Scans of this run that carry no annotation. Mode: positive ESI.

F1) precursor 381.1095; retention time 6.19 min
381.107 100
379.241 37
322.311 21
195.119 21
227.181 19
175.072 18
175.106 18
363.212 16
347.294 16
181.130 15

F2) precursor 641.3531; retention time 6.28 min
561.396 100
562.400 24
227.200 17
563.405 11
133.085 11
221.137 6
639.376 6
639.422 5
291.229 4
365.127 4

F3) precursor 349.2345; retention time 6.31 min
349.232 100
151.094 10
139.077 10
177.169 10
109.087 9
123.119 9
279.238 8
197.114 8
193.129 8
220.139 7

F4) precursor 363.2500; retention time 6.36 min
363.247 100
263.239 9
129.049 8
195.121 7
85.065 7
294.061 7
183.098 7
149.134 6
127.072 6
126.107 6

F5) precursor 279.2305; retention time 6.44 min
279.235 100
131.085 18
249.189 14
139.110 13
209.161 12
153.124 12
93.069 11
244.211 11
259.199 11
97.097 11

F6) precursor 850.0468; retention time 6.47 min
808.004 100
850.047 55
808.995 16
227.926 12
359.952 9
328.964 9
338.239 9
675.971 9
248.914 8
371.225 8

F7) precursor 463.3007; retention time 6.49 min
463.300 100
315.227 8
133.085 8
175.110 8
337.158 8
316.075 7
461.292 7
139.114 6
461.330 5
109.069 5

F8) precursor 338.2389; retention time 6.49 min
101.055 100
226.076 100
141.163 90
193.116 81
93.066 79
209.117 75
229.151 67
278.245 63
291.195 60
319.245 60

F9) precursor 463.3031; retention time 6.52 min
463.303 100
163.109 16
221.143 12
423.191 11
277.221 10
109.100 9
393.300 8
149.128 8
109.087 8
217.108 8

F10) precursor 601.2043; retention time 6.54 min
601.203 100
233.076 11
381.096 8
479.164 4
480.168 3
319.223 3
234.084 3
599.361 2
388.226 2
123.043 2

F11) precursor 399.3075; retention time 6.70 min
399.307 100
172.133 1
154.123 1
228.126 1
316.095 1
309.277 1
263.171 1
382.203 1
86.096 1
397.244 1

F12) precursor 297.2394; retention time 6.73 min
297.237 100
277.215 13
263.241 12
281.254 11
107.085 9
123.117 9
125.092 9
215.172 8
251.242 8
280.244 8

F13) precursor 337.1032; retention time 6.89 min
337.102 100
335.252 11
335.213 8
300.269 6
188.085 6
189.123 5
291.210 5
251.135 4
134.096 4
315.189 4

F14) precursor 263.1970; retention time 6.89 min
263.195 100
209.154 19
83.085 16
189.128 13

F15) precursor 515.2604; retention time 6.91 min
515.262 100
513.356 14
227.234 4
241.216 4
435.358 3
223.208 2
397.272 2
395.313 2
480.381 2
205.190 1

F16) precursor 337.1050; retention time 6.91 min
337.103 100
295.219 5
335.255 5
335.184 4
335.216 4
109.044 3
245.187 3
320.209 3
171.123 3
318.212 3

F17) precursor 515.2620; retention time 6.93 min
515.262 100
513.358 19
435.365 9
241.211 5
175.135 3
436.368 3
239.151 3
249.144 2
397.271 2
97.065 2

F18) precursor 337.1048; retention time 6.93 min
337.102 100
193.116 11
335.219 10
167.043 7
187.138 7
194.125 6
217.039 6
335.186 6
165.101 6
291.189 5

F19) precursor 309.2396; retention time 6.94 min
309.238 100
307.220 44
95.086 18
261.224 11
232.214 11
291.275 10
271.166 9
193.154 8
121.098 8
125.099 8

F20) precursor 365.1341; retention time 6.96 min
365.136 100
363.287 23
149.127 12
165.163 11
363.220 11
163.074 10
343.231 10
337.257 9
303.230 9
305.245 9

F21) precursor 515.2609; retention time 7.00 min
515.266 100
435.367 28
513.355 20
436.369 6
239.147 5
435.306 4
177.107 3
195.123 3
329.311 3
223.094 3

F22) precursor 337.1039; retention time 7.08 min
337.104 100
335.255 22
335.179 7
95.092 7
285.226 6
137.093 6
335.287 6
273.289 6
290.231 6
321.287 5

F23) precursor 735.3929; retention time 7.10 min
735.393 100
615.449 10
733.462 3
655.500 3
177.114 2
377.263 2
616.443 2
635.447 2
95.048 2
633.459 1

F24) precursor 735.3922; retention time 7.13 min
735.394 100
615.440 6
733.448 4
616.451 4
655.501 3
411.304 2
241.146 2
732.478 2
189.162 2
617.437 1

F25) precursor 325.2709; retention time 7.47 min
325.269 100
279.233 13
277.209 9
323.152 9
280.243 8
147.116 7
114.136 6
139.073 6
251.090 6
163.145 5

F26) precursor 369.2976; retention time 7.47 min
369.296 100
367.283 42
367.336 18
145.098 6
329.237 5
95.087 5
133.102 4
160.123 4
215.178 4
173.132 4

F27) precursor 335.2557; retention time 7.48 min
335.254 100
323.258 5
276.198 3
211.061 3
287.240 3
175.110 3
317.221 3
191.102 3
251.073 2
333.164 2

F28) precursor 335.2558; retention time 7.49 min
335.253 100
333.232 8
95.085 4
333.197 3
309.160 3
317.240 3
161.093 3
333.176 3
293.178 3
205.088 3

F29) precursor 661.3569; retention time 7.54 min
661.356 100
541.412 8
337.104 5
347.257 3
581.471 3
659.438 2
317.174 2
277.249 2
251.124 2
337.157 2

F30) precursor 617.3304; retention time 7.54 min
617.328 100
615.424 18
317.170 17
497.379 11
537.431 7
318.175 6
537.363 4
171.129 3
498.392 3
538.425 3

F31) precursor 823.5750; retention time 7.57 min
823.573 100
821.554 14
820.559 9
820.475 7
473.287 7
820.520 7
493.340 7
392.264 6
822.014 6
771.495 6

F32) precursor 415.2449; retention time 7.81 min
415.244 100
97.065 14
413.264 8
413.236 7
323.268 7
97.096 6
250.103 6
285.272 5
119.083 5
337.182 5

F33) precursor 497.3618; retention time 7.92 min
497.364 100
381.274 57
419.373 55
382.272 25
280.258 23
420.372 19
495.322 18
439.319 15
479.374 15
494.397 14

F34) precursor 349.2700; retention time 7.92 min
349.269 100
291.273 10
347.179 10
347.217 9
123.117 8
161.117 8
211.170 7
167.075 7
293.165 7
179.142 6

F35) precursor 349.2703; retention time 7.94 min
349.268 100
125.136 7
135.114 7
329.206 7
347.315 6
309.277 6
251.238 6
123.039 5
314.190 4
347.247 4

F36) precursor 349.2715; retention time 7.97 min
349.269 100
347.254 11
85.064 11
333.297 10
311.085 8
126.140 7
309.279 7
347.207 7
161.130 6
252.195 6

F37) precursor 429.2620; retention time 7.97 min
429.261 100
411.370 9
427.298 8
427.352 7
412.355 5
149.134 4
111.115 4
98.101 4
95.085 4
355.321 4

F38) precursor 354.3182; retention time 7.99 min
331.304 100
332.310 48
163.111 39
97.104 29
338.386 24
119.081 22
193.157 22
243.206 21
149.078 19
269.251 18

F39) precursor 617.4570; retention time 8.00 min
615.436 100
317.169 86
617.466 54
319.184 47
599.438 33
300.119 30
220.191 30
225.126 30
293.186 30
206.083 27

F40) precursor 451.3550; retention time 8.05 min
451.349 100
203.182 36
261.184 29
187.139 23
177.161 22
107.086 21
135.118 19
410.293 19
145.103 17
269.188 17

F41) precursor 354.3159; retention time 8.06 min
331.303 100
307.261 96
295.188 67
113.077 56
189.162 55
332.310 44
349.332 43
99.043 42
170.989 42
147.076 34

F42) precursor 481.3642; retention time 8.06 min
115.112 100
481.361 95
117.091 45
173.154 38
175.128 34
479.340 30
233.174 27
195.104 23
209.120 22
204.153 21

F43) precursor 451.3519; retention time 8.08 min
451.352 100
159.120 23
449.358 23
187.152 22
189.169 22
449.324 19
241.196 18
177.161 17
109.104 16
101.058 16

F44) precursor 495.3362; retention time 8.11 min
495.339 100
173.154 36
493.352 34
115.111 32
177.170 26
270.241 19
289.239 18
223.089 17
240.182 16
95.084 16

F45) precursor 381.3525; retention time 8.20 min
381.347 100
97.102 31
171.114 19
95.088 18
127.111 16
233.230 14
379.317 12
111.120 12
162.133 10
145.099 10

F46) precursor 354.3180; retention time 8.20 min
354.316 100
331.306 23
290.194 20
83.085 19
335.294 18
352.331 17
281.163 17
257.066 15
280.127 14
332.296 14

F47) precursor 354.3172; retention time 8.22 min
331.299 100
354.319 65
207.210 25
89.038 23
111.109 21
293.251 20
339.329 20
352.217 18
139.143 16
313.239 16

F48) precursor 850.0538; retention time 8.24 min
807.997 100
850.049 32
847.579 15
675.989 11
809.015 10
388.989 9
731.527 9
429.313 8
543.951 6
359.946 6

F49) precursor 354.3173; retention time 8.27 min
331.300 100
313.286 54
328.302 41
314.299 39
332.297 29
225.190 27
309.278 27
309.165 27
327.287 26
101.058 24

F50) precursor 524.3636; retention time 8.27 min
524.358 100
115.111 62
522.595 18
289.241 18
214.160 18
173.149 16
94.072 15
252.234 15
223.133 15
263.207 14

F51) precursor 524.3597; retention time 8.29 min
524.362 100
173.155 33
214.157 20
281.247 16
521.388 15
115.114 15
223.131 14
101.094 12
522.442 12
137.128 11

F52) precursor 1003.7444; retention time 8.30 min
173.153 100
231.195 41
115.111 20
174.158 16
249.205 13
117.090 12
1003.748 11
289.238 10
191.163 8
307.245 8

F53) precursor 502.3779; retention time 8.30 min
117.091 100
173.152 57
115.111 48
175.130 42
233.173 27
118.094 19
291.217 16
115.076 13
407.301 9
174.158 8

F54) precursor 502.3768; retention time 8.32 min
117.091 100
175.132 98
173.156 56
233.177 44
115.111 37
291.219 37
115.073 26
118.092 18
499.390 16
234.181 16

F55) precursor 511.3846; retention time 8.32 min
173.153 100
115.112 73
117.090 62
231.194 46
175.132 31
174.151 25
233.173 23
371.241 22
429.282 19
427.300 19

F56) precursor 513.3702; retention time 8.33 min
173.153 100
115.111 66
117.089 39
231.197 29
175.134 23
174.156 20
233.177 20
81.030 17
214.151 15
82.033 8

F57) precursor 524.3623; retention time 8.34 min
524.356 100
231.205 35
173.151 34
205.143 29
280.269 29
178.164 28
273.163 28
211.104 26
522.598 26
221.188 25

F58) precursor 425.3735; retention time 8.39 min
425.369 100
141.094 73
161.131 53
95.088 40
177.161 37
127.113 36
423.239 30
423.373 29
333.211 27
91.051 26

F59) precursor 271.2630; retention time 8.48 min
271.265 100
243.229 99
261.242 14
245.235 10
229.226 9
197.079 8
135.116 7
182.157 7
186.150 6
111.117 6

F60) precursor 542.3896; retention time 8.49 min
173.153 100
115.111 81
231.194 45
117.089 42
81.031 30
175.131 29
233.174 28
371.241 22
214.156 19
185.134 17

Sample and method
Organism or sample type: Homo sapiens
Instrument: maXis
Preparation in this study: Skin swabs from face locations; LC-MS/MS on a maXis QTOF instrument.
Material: facial skin swab
Time: day 1, 4 hours after first use
Treatment: Colgate facial cleanser
Project: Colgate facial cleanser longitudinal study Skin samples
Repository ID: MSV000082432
